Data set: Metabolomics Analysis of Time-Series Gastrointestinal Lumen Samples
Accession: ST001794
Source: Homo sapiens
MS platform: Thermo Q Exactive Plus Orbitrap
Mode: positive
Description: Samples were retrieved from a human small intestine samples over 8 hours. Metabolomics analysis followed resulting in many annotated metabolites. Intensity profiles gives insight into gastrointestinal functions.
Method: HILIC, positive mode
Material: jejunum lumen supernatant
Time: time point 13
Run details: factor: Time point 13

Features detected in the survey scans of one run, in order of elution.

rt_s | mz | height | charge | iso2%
347 | 237.088 | 5.4e5 | - | -
348 | 85.132 | 1.2e6 | - | -
348 | 243.135 | 9.6e5 | 1 | -
348 | 74.097 | 1.7e6 | - | -
348 | 627.388 | 1.2e6 | 1 | 9
348 | 72.081 | 3.8e5 | - | -
349 | 501.337 | 2.5e6 | 1 | -
349 | 483.327 | 1.3e6 | 1 | -
349 | 238.108 | 1.0e6 | 1 | -
349 | 579.278 | 9.1e5 | 1 | -
349 | 484.310 | 8.9e5 | - | -
349 | 118.065 | 2.8e6 | - | -
349 | 312.130 | 2.0e6 | 1 | 5
349 | 210.124 | 1.3e6 | 1 | -
349 | 340.161 | 7.5e5 | 1 | -
349 | 480.310 | 7.1e5 | 1 | -
350 | 83.061 | 2.6e6 | - | -
350 | 165.103 | 1.9e6 | 1 | -
350 | 130.098 | 9.9e5 | - | -
350 | 399.323 | 1.3e6 | 1 | -
350 | 702.420 | 9.0e5 | 1 | 9
350 | 200.092 | 5.1e5 | - | -
350 | 533.346 | 4.6e5 | 1 | -
350 | 317.085 | 4.3e5 | - | -
350 | 206.082 | 3.9e5 | 1 | -
351 | 528.319 | 1.5e6 | 1 | -
351 | 208.097 | 1.1e6 | 1 | -
351 | 224.092 | 4.8e5 | - | -
351 | 546.256 | 4.7e5 | 1 | -
351 | 478.294 | 2.4e6 | 1 | -
351 | 204.066 | 4.3e5 | - | -
352 | 466.294 | 3.0e6 | - | -
352 | 126.066 | 2.9e6 | 1 | -
352 | 242.114 | 1.3e6 | - | -
352 | 548.344 | 8.8e5 | 1 | -
352 | 454.294 | 2.8e6 | 1 | -
352 | 232.155 | 1.9e6 | 1 | -
352 | 70.065 | 1.2e6 | 1 | -
352 | 260.161 | 9.0e5 | 1 | -
352 | 104.107 | 6.9e5 | - | -
352 | 498.290 | 5.2e5 | 1 | -
353 | 401.338 | 1.2e6 | 1 | -
353 | 395.291 | 1.2e6 | 1 | -
353 | 277.167 | 8.0e5 | - | -
353 | 214.149 | 5.6e5 | - | -
353 | 340.188 | 4.8e5 | - | -
353 | 406.198 | 3.9e5 | 1 | -
353 | 70.065 | 2.4e6 | 1 | -
353 | 131.101 | 1.3e6 | - | -
354 | 112.087 | 2.5e6 | 1 | -
354 | 158.118 | 6.0e5 | - | -
354 | 180.102 | 2.1e6 | 1 | -
354 | 560.346 | 1.3e6 | 1 | -
354 | 285.186 | 1.0e6 | 1 | -
354 | 505.242 | 9.2e5 | 1 | -
354 | 137.142 | 8.2e5 | - | -
354 | 303.196 | 5.6e5 | - | -
354 | 313.155 | 4.0e5 | - | -
355 | 177.055 | 2.0e6 | 1 | -
355 | 498.261 | 6.0e5 | - | -
355 | 214.145 | 4.0e5 | - | -
355 | 166.073 | 1.0e6 | - | -
355 | 214.034 | 5.8e5 | 1 | -
355 | 389.313 | 4.8e5 | 1 | -
355 | 353.183 | 4.6e5 | - | -
355 | 508.313 | 4.3e5 | - | -
355 | 491.286 | 4.1e5 | - | -
356 | 438.240 | 1.2e6 | 1 | -
356 | 402.309 | 1.0e6 | 1 | -
356 | 258.113 | 3.9e5 | - | -
356 | 83.061 | 2.4e6 | - | -
356 | 203.151 | 7.8e5 | - | -
357 | 74.097 | 1.9e6 | - | -
357 | 277.119 | 7.8e5 | 1 | -
357 | 241.204 | 1.6e6 | 2 | -
358 | 248.129 | 4.0e5 | - | -
358 | 204.066 | 1.2e6 | 1 | -
358 | 189.160 | 7.1e5 | - | -
358 | 74.097 | 2.0e6 | - | -
358 | 210.113 | 9.9e5 | 1 | -
358 | 60.045 | 8.9e5 | - | -
358 | 513.269 | 5.1e5 | - | -
358 | 468.250 | 4.7e5 | 1 | -
358 | 512.336 | 4.7e5 | 1 | -
358 | 536.344 | 3.8e5 | - | -
359 | 112.051 | 2.5e6 | 1 | -
359 | 357.301 | 1.8e6 | 1 | -
359 | 508.313 | 1.2e6 | 1 | -
359 | 352.167 | 8.9e5 | 1 | -
359 | 703.389 | 6.5e5 | 1 | -
359 | 276.135 | 5.3e5 | - | -
359 | 491.286 | 5.3e5 | - | -
359 | 339.290 | 4.9e5 | 1 | -
359 | 192.103 | 4.6e5 | - | -
359 | 472.314 | 2.1e6 | 1 | -
359 | 205.098 | 4.9e5 | - | -
359 | 271.082 | 4.2e5 | - | -
359 | 203.082 | 3.9e5 | - | -
360 | 118.065 | 2.7e6 | - | -
360 | 448.307 | 1.3e6 | 1 | -
360 | 483.344 | 7.7e5 | 1 | -
360 | 511.376 | 5.1e5 | 1 | -
360 | 134.118 | 5.0e5 | - | -
360 | 514.285 | 1.3e6 | 1 | -
360 | 346.223 | 7.1e5 | - | -
360 | 572.272 | 4.5e5 | 1 | -
360 | 476.278 | 4.0e5 | - | -
361 | 500.346 | 2.0e6 | 1 | -
361 | 74.097 | 1.9e6 | - | -
361 | 724.450 | 1.6e6 | 1 | -
361 | 245.227 | 1.5e6 | 1 | -
361 | 499.328 | 1.3e6 | - | -
361 | 77.378 | 1.2e6 | - | -
361 | 679.392 | 1.2e6 | 1 | -
361 | 531.311 | 1.1e6 | 1 | -
361 | 661.382 | 7.4e5 | - | -
361 | 517.338 | 5.4e5 | 1 | -
361 | 77.379 | 5.1e5 | - | -
361 | 477.261 | 4.5e5 | 1 | -
361 | 91.054 | 4.5e5 | - | -
361 | 77.489 | 4.4e5 | - | -
361 | 723.429 | 4.2e5 | - | -
361 | 174.101 | 4.2e5 | - | -
361 | 95.086 | 3.9e5 | - | -
361 | 118.065 | 2.8e6 | - | -
361 | 701.374 | 2.3e6 | 1 | 12
361 | 74.060 | 6.7e5 | - | -
361 | 222.077 | 6.5e5 | 1 | -
361 | 440.232 | 5.3e5 | 1 | -
361 | 717.348 | 4.6e5 | 1 | -
362 | 402.309 | 5.4e5 | 1 | -
362 | 122.097 | 2.7e6 | - | -
362 | 83.061 | 2.1e6 | - | -
362 | 199.108 | 7.9e5 | 1 | -
362 | 88.112 | 6.6e5 | - | -
362 | 214.032 | 6.2e5 | - | -
362 | 221.117 | 4.7e5 | - | -
363 | 353.270 | 2.3e6 | 1 | -
363 | 699.358 | 9.8e5 | 1 | -
363 | 450.162 | 7.7e5 | 1 | -
363 | 478.193 | 6.1e5 | 1 | -
363 | 88.076 | 2.7e6 | - | -
363 | 357.301 | 5.9e5 | - | -
364 | 316.130 | 5.9e5 | 1 | -
364 | 264.146 | 2.4e6 | 1 | -
364 | 528.264 | 2.3e6 | 1 | -
364 | 369.119 | 2.1e6 | - | -
364 | 304.188 | 1.1e6 | - | -
364 | 147.077 | 7.8e5 | - | -
364 | 287.101 | 3.9e5 | - | -
365 | 508.313 | 8.6e5 | 1 | -
365 | 323.172 | 8.5e5 | 1 | -
365 | 309.157 | 8.0e5 | 1 | -
365 | 545.291 | 6.3e5 | 1 | -
365 | 130.050 | 4.8e5 | - | -
365 | 141.001 | 2.5e6 | - | -
365 | 263.238 | 2.1e6 | 1 | -
365 | 208.097 | 2.1e6 | 1 | -
365 | 724.450 | 1.1e6 | 1 | -
365 | 337.274 | 8.2e5 | - | -
365 | 147.044 | 5.5e5 | - | -
365 | 245.227 | 5.4e5 | - | -
365 | 77.378 | 4.9e5 | - | -
365 | 717.347 | 4.1e5 | - | -
366 | 701.374 | 2.0e6 | 1 | -
366 | 168.102 | 1.7e6 | 1 | -
366 | 417.333 | 1.1e6 | 1 | -
366 | 415.292 | 8.9e5 | 1 | -
366 | 672.418 | 8.5e5 | 1 | -
366 | 492.188 | 8.3e5 | 1 | -
366 | 370.122 | 4.1e5 | 1 | -
367 | 88.076 | 2.7e6 | - | -
367 | 235.120 | 1.7e6 | 1 | -
367 | 214.147 | 6.0e5 | - | -
367 | 74.097 | 2.5e6 | - | -
367 | 694.403 | 2.2e6 | 1 | -
367 | 282.146 | 1.8e6 | 1 | -
367 | 455.190 | 1.7e6 | 1 | -
367 | 228.098 | 1.7e6 | 1 | -
367 | 353.269 | 9.7e5 | 1 | -
367 | 699.358 | 8.3e5 | 1 | -
367 | 344.208 | 6.5e5 | - | -
367 | 484.292 | 6.1e5 | 1 | -
368 | 218.187 | 1.4e6 | 1 | -
368 | 88.112 | 6.3e5 | - | -
368 | 415.318 | 4.5e5 | - | -
368 | 336.145 | 7.4e5 | - | -
368 | 511.376 | 5.4e5 | 1 | -
368 | 371.197 | 4.3e5 | - | -
369 | 547.343 | 2.6e6 | 1 | 4
369 | 88.076 | 2.6e6 | - | -
369 | 257.187 | 2.0e6 | 1 | -
369 | 161.092 | 2.0e6 | 1 | -
369 | 254.103 | 1.4e6 | 1 | -
369 | 530.316 | 1.3e6 | 1 | -
369 | 414.177 | 1.0e6 | 1 | -
369 | 144.066 | 7.4e5 | - | -
369 | 512.305 | 7.0e5 | 1 | -
369 | 406.235 | 6.2e5 | - | -
369 | 494.295 | 4.5e5 | 1 | -
369 | 416.317 | 4.2e5 | 1 | -
370 | 533.327 | 2.2e6 | 1 | -
370 | 516.300 | 1.1e6 | 1 | -
370 | 291.146 | 1.0e6 | - | -
370 | 222.113 | 8.0e5 | - | -
370 | 498.290 | 6.3e5 | 1 | -
370 | 273.145 | 1.2e6 | 1 | -
370 | 423.204 | 7.8e5 | 1 | -
370 | 88.112 | 7.1e5 | - | -
370 | 314.093 | 5.4e5 | - | -
371 | 334.213 | 9.5e5 | 1 | -
371 | 446.312 | 8.6e5 | 1 | -
371 | 168.066 | 6.9e5 | 1 | -
371 | 453.251 | 5.0e5 | 1 | -
371 | 126.067 | 4.8e5 | - | -
371 | 509.239 | 4.6e5 | 1 | -
371 | 106.087 | 1.6e6 | - | -
372 | 265.178 | 7.6e5 | - | -
372 | 86.097 | 4.7e5 | - | -
372 | 417.334 | 4.3e5 | 1 | -
372 | 309.182 | 1.2e6 | 1 | -
372 | 160.097 | 9.2e5 | - | -
372 | 357.182 | 8.7e5 | 1 | -
372 | 83.061 | 1.8e6 | - | -
372 | 106.087 | 1.5e6 | - | -
372 | 154.087 | 7.3e5 | - | -
372 | 214.106 | 5.6e5 | - | -
372 | 259.148 | 4.1e5 | - | -
372 | 512.287 | 3.8e5 | - | -
373 | 74.097 | 2.7e6 | 1 | -
373 | 141.001 | 2.5e6 | - | -
373 | 414.301 | 2.2e6 | 1 | -
373 | 489.366 | 2.1e6 | 1 | -
373 | 611.346 | 1.9e6 | 1 | 8
373 | 303.240 | 1.3e6 | 1 | -
373 | 86.097 | 1.2e6 | - | -
373 | 342.240 | 1.1e6 | - | -
373 | 118.087 | 8.7e5 | - | -
373 | 235.129 | 7.7e5 | - | -
373 | 289.224 | 6.0e5 | 1 | -
373 | 482.312 | 5.6e5 | - | -
373 | 61.295 | 5.5e5 | - | -
373 | 464.302 | 5.4e5 | 1 | -
373 | 512.269 | 5.3e5 | 1 | -
373 | 267.169 | 4.4e5 | - | -
373 | 140.071 | 2.6e6 | - | -
373 | 113.108 | 4.5e5 | - | -
373 | 509.335 | 4.4e5 | - | -
374 | 88.076 | 2.6e6 | - | -
374 | 199.108 | 7.1e5 | - | -
374 | 111.092 | 6.8e5 | - | -
374 | 88.112 | 6.5e5 | - | -
374 | 435.261 | 3.9e5 | - | -
374 | 224.129 | 2.3e6 | 1 | -
374 | 780.431 | 1.2e6 | 1 | -
374 | 353.270 | 4.9e5 | - | -
374 | 120.081 | 4.9e5 | - | -
374 | 435.298 | 4.8e5 | - | -
375 | 118.065 | 2.8e6 | - | -
375 | 730.465 | 1.6e6 | 1 | 13
375 | 654.351 | 9.9e5 | 1 | -
375 | 257.187 | 9.5e5 | 1 | -
375 | 504.272 | 4.6e5 | - | -
375 | 344.208 | 3.8e5 | - | -
375 | 132.113 | 1.1e6 | - | -
375 | 488.300 | 1.1e6 | - | -
375 | 605.380 | 5.0e5 | - | -
375 | 214.145 | 4.8e5 | - | -
376 | 319.243 | 5.0e5 | - | -
376 | 112.327 | 4.0e5 | - | -
376 | 93.070 | 3.9e5 | - | -
376 | 337.253 | 3.0e6 | 1 | -
376 | 105.070 | 2.4e6 | - | -
376 | 120.834 | 2.4e6 | - | -
376 | 116.828 | 2.1e6 | - | -
376 | 112.074 | 1.9e6 | - | -
376 | 209.133 | 1.6e6 | 1 | -
376 | 107.572 | 1.4e6 | - | -
376 | 120.836 | 1.4e6 | - | -
376 | 116.830 | 1.3e6 | - | -
376 | 119.086 | 1.3e6 | - | -
376 | 112.077 | 1.2e6 | - | -
376 | 183.117 | 1.2e6 | - | -
376 | 169.102 | 1.1e6 | - | -
376 | 159.117 | 8.0e5 | - | -
376 | 153.070 | 7.8e5 | - | -
376 | 171.117 | 7.5e5 | - | -
376 | 165.070 | 7.0e5 | - | -
376 | 485.269 | 6.7e5 | - | -
376 | 227.144 | 6.4e5 | - | -
376 | 79.054 | 6.1e5 | - | -
376 | 103.054 | 5.7e5 | - | -
376 | 112.325 | 5.4e5 | - | -
376 | 121.087 | 4.8e5 | - | -
376 | 107.823 | 4.5e5 | - | -
376 | 103.069 | 4.0e5 | - | -
377 | 128.062 | 2.9e6 | 1 | -
377 | 91.054 | 2.7e6 | - | -
377 | 141.070 | 2.2e6 | - | -
377 | 129.070 | 2.1e6 | - | -
377 | 115.054 | 1.9e6 | - | -
377 | 143.086 | 1.8e6 | - | -
377 | 157.102 | 1.7e6 | - | -
377 | 142.078 | 1.6e6 | - | -
377 | 155.086 | 1.4e6 | - | -
377 | 131.086 | 1.1e6 | - | -
377 | 196.134 | 1.1e6 | - | -
377 | 179.086 | 1.0e6 | - | -
377 | 107.574 | 8.9e5 | - | -
377 | 181.102 | 7.7e5 | - | -
377 | 117.070 | 6.8e5 | - | -
377 | 121.084 | 6.5e5 | - | -
377 | 133.101 | 6.0e5 | - | -
377 | 156.094 | 6.0e5 | - | -
377 | 185.133 | 5.5e5 | - | -
377 | 199.149 | 5.4e5 | - | -
377 | 167.086 | 4.2e5 | - | -
377 | 536.327 | 2.3e6 | - | -
377 | 77.039 | 1.8e6 | - | -
377 | 145.102 | 1.0e6 | - | -
378 | 133.329 | 1.6e6 | - | -
378 | 133.332 | 9.8e5 | - | -
378 | 133.580 | 4.3e5 | - | -
378 | 747.384 | 8.5e5 | 1 | -
378 | 561.358 | 7.0e5 | - | -
378 | 288.124 | 8.3e5 | - | -
378 | 694.429 | 5.8e5 | - | -
378 | 479.288 | 4.4e5 | - | -
378 | 235.120 | 4.2e5 | - | -
379 | 229.119 | 2.5e6 | - | -
379 | 617.367 | 5.4e5 | - | -
379 | 194.118 | 4.6e5 | - | -
379 | 246.190 | 4.3e5 | - | -
379 | 110.060 | 4.7e5 | - | -
380 | 83.061 | 1.5e6 | - | -
380 | 415.292 | 1.1e6 | - | -
380 | 445.303 | 1.0e6 | - | -
380 | 342.240 | 1.6e6 | 1 | -
380 | 620.367 | 7.0e5 | 1 | -
380 | 265.178 | 6.1e5 | - | -
380 | 291.171 | 5.3e5 | - | -
380 | 504.273 | 4.4e5 | 1 | -
380 | 226.072 | 3.9e5 | - | -
381 | 293.162 | 2.9e6 | 1 | -
381 | 118.065 | 2.7e6 | - | -
381 | 512.379 | 2.7e6 | - | -
381 | 744.481 | 2.5e6 | 1 | 14
381 | 488.300 | 1.2e6 | 1 | -
381 | 531.311 | 1.0e6 | - | -
381 | 483.254 | 8.4e5 | - | -
381 | 222.113 | 5.2e5 | - | -
381 | 196.097 | 4.3e5 | - | -
381 | 122.097 | 1.8e6 | - | -
382 | 141.087 | 1.5e6 | 1 | -
382 | 137.071 | 1.2e6 | - | -
382 | 60.045 | 8.3e5 | - | -
382 | 139.084 | 7.5e5 | - | -
382 | 146.981 | 5.5e5 | - | -
382 | 318.182 | 1.3e6 | 1 | -
382 | 144.983 | 1.3e6 | - | -
382 | 210.113 | 7.1e5 | - | -
382 | 221.093 | 4.0e5 | - | -
383 | 140.061 | 1.0e6 | - | -
383 | 116.082 | 5.2e5 | - | -
383 | 490.208 | 3.9e5 | - | -
383 | 449.338 | 1.7e6 | 1 | -
383 | 433.246 | 1.5e6 | 1 | -
383 | 240.087 | 7.0e5 | - | -
383 | 200.104 | 6.4e5 | - | -
383 | 214.034 | 5.7e5 | - | -
384 | 530.280 | 1.1e6 | 1 | -
384 | 450.322 | 8.5e5 | 1 | -
384 | 330.240 | 4.1e5 | - | -
384 | 427.293 | 2.1e6 | 1 | 7
384 | 481.328 | 1.8e6 | 1 | -
384 | 423.748 | 1.1e6 | 2 | -
384 | 446.291 | 9.8e5 | 1 | -
384 | 780.431 | 8.5e5 | 1 | -
384 | 846.490 | 4.3e5 | - | -
384 | 208.097 | 3.9e5 | - | -
385 | 118.065 | 2.5e6 | - | -
385 | 263.103 | 1.9e6 | 1 | -
385 | 509.360 | 9.5e5 | - | -
385 | 462.268 | 8.1e5 | 1 | -
385 | 209.129 | 7.3e5 | 1 | -
385 | 389.219 | 5.9e5 | 1 | -
385 | 513.381 | 5.3e5 | - | -
385 | 450.203 | 4.3e5 | - | -
385 | 202.144 | 4.0e5 | - | -
385 | 88.076 | 2.6e6 | - | -
385 | 137.046 | 1.5e6 | - | -
385 | 83.061 | 1.4e6 | 1 | -
385 | 177.055 | 7.5e5 | - | -
385 | 269.089 | 6.5e5 | - | -
385 | 167.082 | 6.1e5 | - | -
385 | 308.161 | 4.9e5 | - | -
385 | 459.253 | 4.8e5 | - | -
385 | 165.103 | 1.2e6 | 1 | -
385 | 369.119 | 1.0e6 | 1 | -
385 | 759.791 | 4.2e5 | - | -
